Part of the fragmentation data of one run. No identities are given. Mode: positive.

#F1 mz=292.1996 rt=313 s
strong (>30%): 77.0069 94.0338
medium (5-30%): 58.9964 69.0712 76.0230 292.1999
weak (<5%): 72.0457 81.0716 151.1140 166.0893 167.0931

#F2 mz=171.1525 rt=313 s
strong (>30%): 72.0457 89.0725 171.1522
medium (5-30%): 55.0555 83.0870 100.1140
weak (<5%): 87.0646 89.9415 93.0716 95.0871 111.0821 113.1099 125.0974 148.9796

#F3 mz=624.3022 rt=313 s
strong (>30%): 124.0782 501.2329
medium (5-30%): 106.9882 109.0678 111.0815 230.1213 238.1279 298.1477 299.7179 316.1584 360.1484 377.1780 423.1980 434.1159 478.2374 483.2221 500.2430 565.9393 585.9402 598.0695 606.2922 624.2975

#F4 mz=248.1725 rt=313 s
strong (>30%): 69.0712 135.1192 153.1301 231.1453
medium (5-30%): 55.0554 57.0711 61.0119 79.0556 81.0713 83.0869 93.0716 95.0872 97.0665 107.0875 109.1032 111.0825 111.1189 171.1412
weak (<5%): 57.0347 67.0555 71.0505 248.1712

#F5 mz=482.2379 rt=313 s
strong (>30%): 358.1577 359.1661 482.2361
medium (5-30%): 124.0778 126.0243 135.0707 152.0734 164.0736 166.0892 180.1058 197.1110 211.1272 212.1344 226.1141 269.1323 270.1404 271.1494 299.1441 329.1530 330.1642 331.1701 464.2944

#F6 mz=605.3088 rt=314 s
strong (>30%): 180.1050 301.1593
medium (5-30%): 67.0554 94.0667 120.0831 122.0622 136.0786 136.1149 138.0941 164.0736 182.0839 287.1448 482.2373
weak (<5%): 166.0896 177.2155 195.8999 255.1168 303.1761 315.1399 347.1646

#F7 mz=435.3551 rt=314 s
strong (>30%): 81.0713 417.3433
medium (5-30%): 69.0711 79.0556 95.0871 99.0822 105.0717 107.0874 109.1032 121.1033 127.1140 135.1193 145.1037 147.1194 159.1199 173.1355 253.1988 255.2150 271.2118 273.2260 381.3212 399.3313

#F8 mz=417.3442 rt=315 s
strong (>30%): 81.0713 417.3428
medium (5-30%): 69.0712 93.0715 99.0823 105.0717 107.0878 109.1033 127.1144 131.0518 132.0591 133.1033 145.1037 159.1196 161.0623 167.0736 192.0812 253.1995 255.2150 271.2101 367.0865 399.3307

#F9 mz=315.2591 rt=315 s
strong (>30%): 69.0713 93.0718 121.1035 139.1142 203.1315 259.1953
medium (5-30%): 55.0555 79.0555 81.0713 85.0300 95.0874 97.0664 97.1029 131.0879 149.0988 185.1200 192.1049 227.1219 255.1180 269.1041 287.1431 297.1279

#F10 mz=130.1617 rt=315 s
strong (>30%): 88.1136 130.1614
medium (5-30%): 57.0711 74.0250 74.0977 84.0460 87.0056
weak (<5%): 56.0507 67.0553 78.0002 84.0823 85.0663 86.0979 102.0932 113.9657

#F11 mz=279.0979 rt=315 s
strong (>30%): 149.0261 219.0609 279.0978
medium (5-30%): 57.0710 92.0511 108.0465 124.0894 201.0498 204.0474
weak (<5%): 65.0397 67.0556 91.0558 105.0718 117.0719 121.0308 122.0729 146.9832 156.0143 173.0544 228.1047 271.6967

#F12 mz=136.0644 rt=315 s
strong (>30%): 136.0643
medium (5-30%): 91.0559 118.0672 119.0374
weak (<5%): 57.0650 94.0419 119.0518 122.0135

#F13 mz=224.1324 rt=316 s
strong (>30%): 79.0556 93.0716 165.0577 224.1322
medium (5-30%): 58.0664 60.0821 91.0560 95.0508 103.0560 113.9656 119.0513 121.0670 121.1030
weak (<5%): 55.0190 77.0399 81.0713 105.0466 105.0717 141.9614 149.0987 155.9771 177.9594

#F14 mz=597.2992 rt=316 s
strong (>30%): 126.0242 464.2910
medium (5-30%): 81.0714 91.0557 93.0715 95.0872 107.0875 119.0878 121.1034 133.1034 135.1195 147.1197 149.1352 159.1194 161.1352 175.1507 201.1670 208.0686 211.1523 215.1837 339.2748 482.3018

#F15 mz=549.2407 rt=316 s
strong (>30%): 88.0410
medium (5-30%): 67.0555 79.0555 81.0715 91.0560 93.0715 105.0716 107.0513 107.0874 119.0876 122.0294 126.0242 130.0526 133.1040 145.1042 147.1190 253.1989 307.2457 335.2435 370.2103 478.2699 496.2802

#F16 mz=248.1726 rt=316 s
strong (>30%): 69.0712 135.1192 153.1302 231.1454
medium (5-30%): 55.0556 57.0711 61.0119 67.0555 79.0555 81.0713 83.0869 93.0715 95.0872 97.0667 107.0874 109.1031 111.1188 171.1412
weak (<5%): 71.0504 73.0295 83.0506 248.1721

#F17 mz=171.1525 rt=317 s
strong (>30%): 72.0457 89.0726 171.1523
medium (5-30%): 55.0556 83.0870 100.1139
weak (<5%): 63.0083 89.9413

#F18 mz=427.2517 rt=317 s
strong (>30%): 123.0575 255.1021 409.2385
medium (5-30%): 80.0507 85.0297 124.0419 205.0654 253.0858 254.0711 256.0855 427.2507
weak (<5%): 52.0350 63.0389 250.1557

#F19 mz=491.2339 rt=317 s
strong (>30%): 88.0409
medium (5-30%): 70.0301 79.0556 81.0713 91.0559 105.0717 119.0877 120.0135 402.1835 491.2331
weak (<5%): 67.0555 69.0712 74.0073 93.0715 95.0872 97.0124 122.0290 133.1037 154.0019 189.1672 281.1621 370.2122

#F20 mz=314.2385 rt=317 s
strong (>30%): 85.0299 314.2381
medium (5-30%): 153.1303 255.1635 268.1015
weak (<5%): 55.0191 57.0347 60.0821 69.0712 73.0297 144.1045 157.0524

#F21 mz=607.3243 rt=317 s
strong (>30%): 180.1052 303.1757
medium (5-30%): 120.0831 122.0624 124.0780 136.0781 138.0943 164.0737 287.1438 301.1600 482.2376 484.2534
weak (<5%): 94.0666 121.0907 134.0989 182.0841

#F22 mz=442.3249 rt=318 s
strong (>30%): 353.2537 371.2644
medium (5-30%): 55.0554 67.0555 81.0713 93.0714 95.0873 105.0717 133.1037 143.0886 145.1039 157.1049 159.1198 169.1034 183.1204 197.1361 211.1518 317.2331 335.2413 371.2188 389.2769 407.2876

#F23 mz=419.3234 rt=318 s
strong (>30%): 57.0712 71.0869 85.1028 149.0262
medium (5-30%): 121.0309 127.1507
weak (<5%): 70.9605 95.0874 173.9474 188.1767 294.2507

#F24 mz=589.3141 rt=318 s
strong (>30%): 343.1714 346.1981 464.2263 589.3134
medium (5-30%): 136.0784 164.0741 211.1267 225.1423 301.1611 333.1899 344.1754 348.2141 389.1556 392.2045 405.2097 406.2164 453.0446 465.2345 466.2502 523.0228
weak (<5%): 57.9255 177.9282

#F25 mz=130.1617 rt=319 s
strong (>30%): 88.1137 130.1615
medium (5-30%): 57.0712 74.0250 74.0978 84.0458 84.0824 87.0056
weak (<5%): 78.0001 85.0664 86.0981 103.0568 113.9659

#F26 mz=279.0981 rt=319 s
strong (>30%): 149.0261 219.0610 279.0981
medium (5-30%): 84.0822 91.0560 92.0512 92.0592 105.0720 108.0466 117.0721 118.0755 124.0889 156.0147 191.0895 192.0931 201.0501 204.0477 205.1042 233.1364 234.1404
weak (<5%): 129.0720 173.0546

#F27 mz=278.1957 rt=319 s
strong (>30%): 91.0559 105.0719 117.0721 278.1953
medium (5-30%): 84.0823 129.0719 155.0886 178.0817 191.0890 205.1051 218.1126 233.1366
weak (<5%): 58.0663 115.0564 141.0723 179.0888 190.0823 193.1044 201.0498 203.0890 204.0963 219.0610

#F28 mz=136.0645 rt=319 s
strong (>30%): 136.0643
medium (5-30%): 91.0560 118.0673
weak (<5%): 66.0928 94.0421 118.8903 119.0372 119.0513

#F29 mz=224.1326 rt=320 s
strong (>30%): 93.0716 165.0577 224.1321
medium (5-30%): 58.0664 60.0821 79.0556 91.0559 95.0508 113.9657 119.0511 121.0670 155.9774
weak (<5%): 56.9435 72.9386 77.0396 97.9705 105.0467 141.9612 156.9849 159.9719 177.9590 200.9764

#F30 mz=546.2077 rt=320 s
strong (>30%): 105.0355 107.0512 267.0911
medium (5-30%): 69.0348 127.0414
weak (<5%): 79.0556 95.0509 231.0696 249.0803

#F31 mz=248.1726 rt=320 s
strong (>30%): 61.0119 69.0712 135.1194 153.1302 231.1454
medium (5-30%): 55.0554 57.0348 57.0711 67.0556 71.0504 73.0297 79.0557 81.0714 83.0869 93.0717 95.0872 97.0665 107.0877 109.1032 111.1189 171.1414 248.1724

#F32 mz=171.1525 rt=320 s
strong (>30%): 72.0458 89.0726 171.1523
medium (5-30%): 55.0555 83.0870 100.1141
weak (<5%): 58.0615 69.0713 93.0713 138.0730 140.0972 148.9805

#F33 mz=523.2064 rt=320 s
strong (>30%): 88.0409 120.0136 402.1830
medium (5-30%): 67.0556 74.0072 79.0557 81.0714 85.0121 91.0559 93.0717 95.0875 97.0127 105.0717 107.0875 119.0882 131.0876 133.1037 136.9753 154.0017 189.1674 281.1621 283.1788

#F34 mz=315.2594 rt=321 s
strong (>30%): 85.0299 86.0333 93.0715 121.1035 139.1143 203.1313 227.1221 255.1181 259.1949 269.1041 269.1331 287.1438 297.1290
medium (5-30%): 55.0555 67.0555 69.0712 81.0713 97.0664 97.1030 149.0990 199.1264 283.1132

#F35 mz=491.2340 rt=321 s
strong (>30%): 88.0409
medium (5-30%): 70.0301 79.0556 91.0559 93.0715 105.0719 119.0879 120.0134 189.1676 402.1837 491.2328
weak (<5%): 67.0555 69.0712 74.0073 81.0714 85.0122 95.0875 97.0124 131.0880 133.1037 154.0015 281.1599

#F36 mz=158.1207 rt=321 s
strong (>30%): 56.0508 86.0980 112.1142
medium (5-30%): 55.9356 69.0712 70.0664 102.0568 102.0932 130.1250 158.1205
weak (<5%): 57.0712 83.0870 95.0873 128.9532 130.0673 135.9479

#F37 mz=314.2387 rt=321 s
strong (>30%): 85.0300 268.1015 314.2383
medium (5-30%): 60.0820 114.1297 153.1304 255.1635
weak (<5%): 69.0711 73.0298 99.0457 157.0523 184.1154 212.1114 227.1227 255.1177 279.2384 286.1121

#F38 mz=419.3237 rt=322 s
strong (>30%): 57.0712 71.0868 85.1027 149.0261
medium (5-30%): 127.1506
weak (<5%): 92.0869 96.1212 121.0311 330.6622

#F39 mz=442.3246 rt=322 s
strong (>30%): 353.2533 371.2654 389.2749
medium (5-30%): 81.0714 93.0716 95.0872 105.0718 107.0874 119.0873 133.1035 145.1038 147.1190 157.1041 159.1196 169.1040 171.1195 185.1354 211.1520 229.1626 247.1731 317.2332 335.2419

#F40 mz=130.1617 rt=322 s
strong (>30%): 88.1137 130.1615
medium (5-30%): 57.0712 74.0250 74.0978 84.0823 87.0056
weak (<5%): 78.0002 84.0460 85.0664 86.0980 113.9656

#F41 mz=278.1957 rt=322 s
strong (>30%): 91.0559 105.0719 117.0719 278.1952
medium (5-30%): 58.0663 84.0823 129.0720 155.0880 178.0809 191.0890 205.1048 218.1124 219.0607 233.1365
weak (<5%): 115.0774 179.0887 201.0497 203.0896 204.0965 217.1047 232.1454 260.1396

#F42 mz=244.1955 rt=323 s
strong (>30%): 226.1841
medium (5-30%): 55.0554 57.0712 67.0555 69.0712 79.0557 81.0713 83.0871 95.0874 97.1031 107.0873 121.1035 163.1509 180.1778
weak (<5%): 86.0616 93.0715 97.0667 100.0775 109.1029 111.0824 181.1618 198.1885

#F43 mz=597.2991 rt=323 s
strong (>30%): 126.0243 464.2912
medium (5-30%): 81.0714 93.0715 95.0872 105.0718 107.0875 119.0877 121.1033 133.1036 135.1192 147.1196 149.1349 159.1199 161.1354 201.1675 208.0677 215.1836 339.2740 482.3031
weak (<5%): 67.0554 109.1033

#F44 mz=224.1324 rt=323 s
strong (>30%): 79.0557 93.0716 165.0578 224.1321
medium (5-30%): 55.0555 58.0664 60.0821 91.0559 95.0511 113.9659 119.0513 121.0670 121.1039 155.9779
weak (<5%): 77.0399 105.0718 131.0879 141.9614 149.0989 159.9713 177.9599 200.9759

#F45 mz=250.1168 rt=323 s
strong (>30%): 182.0528 250.1165
medium (5-30%): 69.0711 134.0486 165.0258 194.0528
weak (<5%): 105.0718 135.1192 183.8492 190.0365 233.1420

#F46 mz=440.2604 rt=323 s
strong (>30%): 142.0289 313.1887
medium (5-30%): 67.0557 71.0869 79.0557 81.0714 85.1026 91.0560 93.0718 95.0873 105.0718 107.0878 113.0979 117.0724 119.0881 131.0880 187.1505 247.1727 295.1782 331.1991 387.2578 395.1985

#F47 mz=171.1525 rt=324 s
strong (>30%): 72.0457 83.0871 89.0726 171.1522
medium (5-30%): 55.0554 100.1137 111.0821 125.0982 148.9796 153.0934
weak (<5%): 83.0142

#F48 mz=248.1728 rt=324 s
strong (>30%): 61.0119 69.0712 135.1193 153.1302 231.1455
medium (5-30%): 55.0555 57.0349 57.0713 67.0557 79.0556 81.0714 83.0506 83.0869 93.0717 95.0872 97.0666 107.0875 109.1032 111.0825 111.1190 145.1038 171.1406

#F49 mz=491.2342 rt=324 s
strong (>30%): 88.0409
medium (5-30%): 70.0301 79.0556 81.0712 91.0559 93.0716 105.0716 119.0873 120.0137 154.0019 402.1835 491.2346
weak (<5%): 55.0555 67.0555 69.0712 74.0072 95.0871 133.1038 189.1674 249.1891 281.1630 315.1512

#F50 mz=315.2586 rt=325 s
strong (>30%): 69.0712 81.0714 85.0302 121.1035 139.1143 203.1315 259.1955
medium (5-30%): 55.0556 79.0558 85.0666 93.0716 95.0873 97.0668 97.1030 107.0874 227.1223 243.1178 255.1187 269.1051 269.1322 287.1442 297.1299

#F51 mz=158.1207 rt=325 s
strong (>30%): 56.0508 86.0980 112.1142
medium (5-30%): 69.0712 70.0664 102.0569 130.1251 158.1204
weak (<5%): 55.0556 55.9357 83.0872 102.0931 128.9534 130.0676

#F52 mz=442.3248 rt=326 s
strong (>30%): 371.2642 389.2751
medium (5-30%): 81.0713 93.0716 95.0872 105.0718 107.0875 119.0878 133.1035 145.1039 147.1194 157.1040 159.1199 171.1203 173.1358 199.1517 213.1674 261.1538
weak (<5%): 131.0879 227.1831 239.1837 353.2518

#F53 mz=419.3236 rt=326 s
strong (>30%): 57.0712 71.0869 85.1027 149.0261
medium (5-30%): 121.0309 127.1509 148.8430

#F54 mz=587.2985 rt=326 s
strong (>30%): 331.1729 344.1810 462.2102 463.2170 587.2986
medium (5-30%): 80.9679 91.0808 125.9101 297.1275 316.1503 330.1667 346.1969 348.9536 360.2143 388.0785 404.2049 464.2267

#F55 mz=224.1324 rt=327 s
strong (>30%): 79.0556 93.0716 165.0577 224.1321
medium (5-30%): 58.0664 60.0821 91.0559 95.0509 113.9657 119.0514 121.0671 155.9777
weak (<5%): 53.0399 55.0554 77.0398 103.0563 121.1035 131.0880 149.0988 159.9713 177.9596 200.9763

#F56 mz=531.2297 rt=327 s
strong (>30%): 84.0459 130.0523
medium (5-30%): 56.0508 88.0408 105.0715 531.2294
weak (<5%): 67.0558 79.0558 81.0713 85.0124 91.0561 93.0717 95.0873 107.0880 117.0723 119.0878 122.0297 131.0881 133.1041 145.1042 162.0251 187.1520

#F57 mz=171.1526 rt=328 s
strong (>30%): 72.0457 89.0726 171.1523
medium (5-30%): 55.0555 83.0870 100.1141
weak (<5%): 79.0556 79.9534 89.9414 93.0715 125.0986 148.9793

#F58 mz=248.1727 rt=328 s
strong (>30%): 69.0712 135.1193 153.1302 231.1454
medium (5-30%): 55.0554 57.0712 61.0120 71.0500 79.0556 81.0715 83.0871 93.0716 95.0872 97.0666 107.0871 109.1033 171.1405 248.1706
weak (<5%): 67.0556 94.9479 111.0827 111.1189

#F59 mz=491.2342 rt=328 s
strong (>30%): 88.0409
medium (5-30%): 67.0556 70.0301 79.0558 81.0712 91.0559 93.0718 95.0873 105.0718 107.0875 119.0877 120.0135 122.0288 189.1661 402.1840 491.2368
weak (<5%): 69.0712 85.0119 117.0719 130.0523 133.1037 315.1526

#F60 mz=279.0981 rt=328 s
strong (>30%): 149.0261 219.0611 279.0981
medium (5-30%): 91.0559 92.0511 105.0717 108.0463 117.0721 124.0891 173.0540 201.0500 204.0474
weak (<5%): 57.0710 65.0397 81.0714 118.0758 119.0590 121.0308 122.0733 156.0145 233.1374 234.1410

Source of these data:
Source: Mus musculus
MS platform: Q Exactive
Study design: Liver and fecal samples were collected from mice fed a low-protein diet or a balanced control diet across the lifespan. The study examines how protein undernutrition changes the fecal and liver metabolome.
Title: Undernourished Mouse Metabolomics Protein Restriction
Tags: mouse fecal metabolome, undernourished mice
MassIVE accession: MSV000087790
